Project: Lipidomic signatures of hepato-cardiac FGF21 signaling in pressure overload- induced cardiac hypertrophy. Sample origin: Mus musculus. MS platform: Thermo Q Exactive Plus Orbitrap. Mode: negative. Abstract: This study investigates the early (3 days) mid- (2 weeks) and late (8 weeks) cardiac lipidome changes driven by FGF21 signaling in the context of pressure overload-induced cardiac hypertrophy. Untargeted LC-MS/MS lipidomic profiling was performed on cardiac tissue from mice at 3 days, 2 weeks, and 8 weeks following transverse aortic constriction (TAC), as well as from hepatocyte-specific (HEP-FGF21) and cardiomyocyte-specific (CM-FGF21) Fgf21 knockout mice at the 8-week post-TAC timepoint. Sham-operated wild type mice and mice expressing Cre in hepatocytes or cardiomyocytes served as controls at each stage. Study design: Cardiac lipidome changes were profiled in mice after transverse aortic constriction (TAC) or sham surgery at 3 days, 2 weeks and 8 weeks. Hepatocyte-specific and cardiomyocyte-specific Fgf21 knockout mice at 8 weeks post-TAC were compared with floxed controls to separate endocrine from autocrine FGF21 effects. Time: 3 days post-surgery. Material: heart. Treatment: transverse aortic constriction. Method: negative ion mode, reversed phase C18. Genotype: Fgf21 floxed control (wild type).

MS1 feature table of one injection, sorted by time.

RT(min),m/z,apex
19.06,465.877,6.7e4
19.07,326.888,7.1e4
19.08,226.963,8.0e4
19.10,259.901,2.8e5
19.10,329.902,1.3e5
19.11,356.915,9.6e4
19.12,212.910,2.9e5
19.12,197.856,2.0e5
19.12,301.956,1.1e5
19.12,313.837,1.0e5
19.12,243.914,1.0e5
19.12,213.851,6.4e4
19.14,222.840,2.0e5
19.14,216.845,1.5e5
19.14,201.849,1.1e5
19.14,402.881,1.0e5
19.14,259.904,8.2e4
19.14,312.831,7.7e4
19.15,229.861,2.3e5
19.15,417.876,1.9e5
19.15,478.830,1.3e5
19.16,242.906,1.5e5
19.16,283.782,7.5e4
19.16,546.818,6.6e4
19.17,212.910,3.0e5
19.17,220.887,1.9e5
19.19,401.881,2.5e5
19.19,260.899,1.5e5
19.19,183.855,9.3e4
19.19,288.904,9.0e4
19.20,627.759,6.6e4
19.27,174.955,2.1e5
19.28,228.853,6.5e4
19.46,202.856,2.8e5
19.46,174.955,2.3e5
19.54,202.856,2.7e5
19.55,174.955,2.7e5
19.57,220.887,2.4e5
19.57,222.884,1.6e5
19.57,266.862,8.4e4
19.57,280.914,7.1e4
19.57,198.874,6.3e4
